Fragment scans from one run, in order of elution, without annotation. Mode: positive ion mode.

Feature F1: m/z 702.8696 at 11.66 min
109.1010 4
158.9648 9
162.9405 4
184.0821 5
216.9287 5
226.1329 5
226.9531 100
227.9579 6
228.9582 5
239.9674 5
266.1247 4
294.9394 26
315.9196 4
339.2968 10
340.2958 4
358.9414 4
362.9288 21
388.8757 4
430.9098 13
566.8862 4
569.3051 4
570.8780 4

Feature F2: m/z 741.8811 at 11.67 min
150.1320 33
158.9636 22
197.9715 25
200.9538 84
216.9299 25
221.9742 29
226.9531 100
243.8211 25
265.9632 98
270.9743 23
310.9270 23
336.9305 98
362.9286 30
375.9281 25
404.9154 50
420.8739 36
430.9199 25
467.1088 24
530.9131 26
582.8778 23
679.8376 22
732.6924 24

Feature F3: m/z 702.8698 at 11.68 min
150.1272 3
158.9668 10
185.0764 4
226.9535 100
227.9582 7
228.9573 6
266.2838 4
294.9408 12
296.9418 4
298.9308 3
308.2935 3
339.3069 4
362.9289 22
363.9358 4
392.3016 3
394.8720 3
429.2896 3
430.9211 12
434.8785 3
609.8429 4
638.8023 3
661.4847 3

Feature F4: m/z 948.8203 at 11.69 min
106.9518 26
158.9657 24
216.9221 23
226.9560 100
249.1578 25
252.9703 24
336.9221 27
355.1020 24
404.9293 25
406.9418 24
414.2734 23
469.9326 42
472.9009 39
498.9043 42
519.0981 23
540.8965 37
542.9338 23
610.9378 25
622.9912 28
744.8525 27
763.7590 24
834.7531 25

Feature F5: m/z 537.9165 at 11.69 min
129.9875 65
139.0796 24
158.9658 27
174.9545 20
197.9779 44
198.9794 20
200.9520 100
226.9547 59
230.0070 21
239.9654 23
254.2834 39
265.9649 19
266.9662 27
268.9633 26
282.3179 41
283.3219 18
284.2976 19
289.8852 21
330.8861 21
333.2107 20
385.1992 19
505.3156 25

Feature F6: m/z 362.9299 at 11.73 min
90.9761 17
157.0052 10
158.9650 100
160.9019 10
160.9675 14
173.0748 13
184.9708 12
226.9537 35
231.0616 2
232.0519 13
240.0587 27
240.1092 7
242.0560 11
242.0808 11
275.0816 10
361.1430 13
361.4192 10

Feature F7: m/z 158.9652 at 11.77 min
91.0552 41
106.0645 34
143.0768 43
144.0808 41
145.0735 100
146.0823 78

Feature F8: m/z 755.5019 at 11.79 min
129.9881 42
135.0025 41
158.9613 23
184.0752 32
226.9519 91
265.2650 21
270.0022 23
294.9389 30
310.9340 21
401.9357 21
440.8588 22
472.9130 21
474.9299 19
502.8650 23
606.8093 29
619.5289 100
620.5345 89
647.5628 20
697.5900 20
741.3316 20
752.4653 20
753.6953 29

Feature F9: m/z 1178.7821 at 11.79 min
162.0070 26
193.0115 26
197.9673 32
226.9499 100
242.9269 32
265.9656 27
294.9389 34
362.9088 38
381.1632 25
420.9025 29
430.9171 50
447.9088 27
498.9043 36
501.2393 32
556.8472 30
566.8973 38
770.8663 61
773.8075 29
906.8135 26
929.9017 27
944.7688 27
1066.7018 26

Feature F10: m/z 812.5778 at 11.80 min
134.0987 7
150.1288 100
151.1328 12
158.9637 14
184.0733 7
208.0020 12
216.9259 13
219.0602 8
226.9524 23
243.0975 7
265.9625 22
266.3227 7
336.9264 26
404.9075 7
430.9176 11
433.8831 8
469.9253 8
472.9113 9
498.9047 8
510.2577 7
540.8814 7
647.5754 8

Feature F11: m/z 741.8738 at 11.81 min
129.9858 20
135.0002 28
158.9588 35
200.9533 45
226.9535 100
227.9561 20
248.1034 21
265.9639 77
296.0028 19
298.9789 21
301.1371 19
333.9486 23
336.9319 31
337.9392 18
352.9040 20
362.9309 22
430.9193 28
472.9310 20
498.9250 25
517.3900 21
680.8447 20
738.4895 19

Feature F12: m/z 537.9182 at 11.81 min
90.9774 28
129.9894 100
150.1272 30
158.9613 62
164.9255 29
179.0666 32
197.9767 41
198.9514 25
200.9516 84
226.9541 55
230.9406 32
265.9644 83
266.9760 32
267.9720 27
268.9457 42
293.1404 26
300.9264 31
335.1826 24
367.2655 28
400.8862 28
502.8089 25
535.4719 27

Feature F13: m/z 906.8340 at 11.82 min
140.9565 12
158.9627 10
201.0482 11
216.9224 23
218.9130 10
226.9520 67
265.9636 11
270.9815 12
284.9120 20
294.9359 10
362.9290 67
427.8887 10
430.9186 100
432.9384 11
498.9033 36
566.8961 16
566.9475 10
628.8267 12
656.7839 11
686.8298 10
702.8773 12
904.4432 15

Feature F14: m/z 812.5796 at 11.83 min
150.1276 100
151.1319 49
184.0738 9
207.9969 9
218.9247 12
226.9566 19
270.9940 9
336.9317 13
401.9344 9
404.9216 18
406.9555 10
425.2457 10
430.9256 10
469.9268 16
474.9617 11
498.8987 13
508.5867 11
647.5762 13
746.5156 11
810.4885 11
810.6088 11
810.7039 13

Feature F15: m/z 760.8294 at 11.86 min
135.0016 67
158.9655 53
184.0757 81
216.9175 54
226.9531 100
265.1483 35
270.9842 58
286.9447 39
294.9458 33
309.9942 33
311.9279 46
352.9128 40
354.8995 33
413.1683 36
420.8859 50
420.9760 47
423.1225 56
430.9146 72
472.9033 36
498.9117 33
531.8812 35
649.6019 35

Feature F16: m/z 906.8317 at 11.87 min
226.9534 42
265.9678 11
294.9393 15
296.1741 20
362.9303 62
405.9147 12
430.9174 100
431.9368 13
474.9435 11
498.9014 53
499.9039 15
566.8905 27
567.8757 11
580.8403 13
588.9312 12
608.8947 13
634.8827 18
647.5609 19
661.1418 12
702.8851 17
716.3166 11
793.0643 11

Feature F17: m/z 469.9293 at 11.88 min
90.9774 28
129.9867 100
144.0545 35
147.9986 40
158.9651 40
168.0791 28
197.9841 27
198.2166 40
200.9551 40
226.2556 34
246.9355 25
262.9008 30
265.9558 22
266.2480 19
266.3130 25
293.1370 46
302.1809 26
304.0034 23
325.0545 37
332.8947 27
454.4000 51
467.8145 47

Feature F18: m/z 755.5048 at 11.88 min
91.0514 25
106.9518 21
129.9872 23
145.9622 26
157.0875 25
158.9654 38
184.0717 26
199.0356 24
200.9491 23
226.9590 47
242.9362 26
254.9684 27
255.9322 20
265.9678 33
307.1554 23
319.1930 24
347.1031 20
414.9549 23
469.9520 27
502.8759 21
619.5311 100
620.5415 44

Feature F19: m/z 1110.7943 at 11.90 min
158.9667 30
226.9523 100
227.9573 31
270.9776 29
281.9401 26
438.9595 24
498.9151 25
515.8927 25
516.8922 25
566.8890 35
567.9012 36
634.8845 30
648.5321 24
651.3734 32
702.8699 69
703.8473 29
770.8618 57
838.8517 63
839.8531 25
843.8224 27
893.8506 26
946.2559 27

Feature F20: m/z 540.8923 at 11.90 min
129.9904 14
135.0018 65
135.0812 18
136.0126 20
150.1320 21
158.9608 19
193.0889 20
197.9723 12
200.9536 100
226.9551 19
231.2159 14
237.0996 12
242.9517 16
244.9847 16
247.0074 13
265.9721 18
268.9464 17
270.9874 22
294.1875 16
476.8977 15
496.3500 14
507.1918 15

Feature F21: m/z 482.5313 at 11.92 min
111.1204 8
136.0034 6
157.9843 6
162.9380 5
179.0639 5
208.9449 7
209.9547 6
226.2531 13
226.8757 9
226.9596 7
230.2425 7
242.2852 6
243.2868 6
256.2953 6
258.2763 7
268.3109 7
282.3137 13
360.1453 6
365.1632 6
415.2056 6
464.5249 7
482.5302 100

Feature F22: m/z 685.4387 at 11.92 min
150.1320 22
158.9618 26
181.0803 19
200.9513 35
216.9226 18
226.9521 22
270.9842 23
333.9522 21
341.4128 18
370.9323 18
371.1738 20
401.9468 19
403.2047 21
430.9034 17
434.9034 18
439.1513 20
498.9161 19
615.4092 21
619.5307 100
620.5364 41
683.4495 26
685.4432 84

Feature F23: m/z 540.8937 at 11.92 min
129.9870 30
135.0030 27
150.1296 17
158.9656 36
190.9598 12
197.9729 14
200.9543 100
201.9593 15
226.9572 23
254.2889 27
255.2895 10
270.9766 13
313.1347 11
336.9120 12
381.1438 13
385.1719 11
470.2885 15
470.8282 12
492.5774 11
494.4187 13
515.3549 14
538.3033 15

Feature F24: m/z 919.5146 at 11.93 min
158.9626 25
161.1544 10
226.9532 100
227.9622 9
238.9819 10
270.9711 11
294.1499 9
294.9409 41
296.9555 11
323.1520 11
353.0984 9
363.9358 10
430.9447 13
447.9035 10
473.9166 9
514.9027 9
515.8787 9
647.5604 13
648.5777 9
770.8430 10
881.9013 11
914.7732 11

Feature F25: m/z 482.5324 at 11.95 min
129.9881 8
158.9613 7
173.0198 7
181.1258 10
200.9494 8
226.2561 7
230.2504 9
254.2877 38
258.2785 9
268.3076 6
269.3224 6
277.0690 8
282.3078 7
310.3485 7
419.2464 9
435.2480 6
464.5214 19
465.5277 7
479.3521 10
480.2196 7
480.5162 6
482.5325 100

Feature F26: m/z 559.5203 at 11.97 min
90.9774 5
122.9542 5
123.0447 5
145.9309 6
150.1320 7
158.9670 5
200.9531 14
216.9277 10
217.0119 4
218.9217 5
226.9549 10
280.9051 5
283.3186 6
284.9154 7
298.9067 5
327.2578 4
331.1396 5
334.8876 5
356.0402 4
362.9304 4
557.4449 5
559.5250 100

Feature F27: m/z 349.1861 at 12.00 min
147.9986 14
218.0569 24
228.0343 29
319.2037 29
347.2180 23
349.1870 100

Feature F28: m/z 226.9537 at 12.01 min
97.1043 56
111.0764 46
111.1204 34
112.9891 27
114.1301 41
139.0561 41
140.8620 37
158.9689 34
168.0791 43
174.0921 38
182.0842 100
184.1111 41
184.2110 32
185.1089 30
199.1210 34
210.1220 36
225.1463 48

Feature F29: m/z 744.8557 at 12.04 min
129.9881 20
158.9639 22
184.0716 25
200.9542 61
226.9527 100
227.9592 21
230.9830 25
265.9637 55
270.9799 28
336.9283 100
361.2641 24
362.9271 61
363.9370 30
401.9446 32
402.9234 21
404.9171 20
405.9348 21
430.9196 28
447.9154 27
472.8990 28
570.8589 22
743.3433 25

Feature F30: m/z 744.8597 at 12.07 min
226.9515 44
265.9650 48
328.7536 23
336.9286 100
362.9287 49
363.9282 31
401.9571 29
404.9179 52
430.9203 41
469.9280 54
470.9352 30
471.3293 23
471.9430 23
472.9045 84
474.9350 45
537.9293 29
540.8952 47
541.8871 29
542.9347 31
606.5201 23
608.8783 28
609.8713 22

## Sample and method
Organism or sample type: Homo sapiens
MS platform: maXis
Preparation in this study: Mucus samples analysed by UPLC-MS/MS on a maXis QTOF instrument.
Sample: material: sinus mucus
Project: CF sinusitis samples
MassIVE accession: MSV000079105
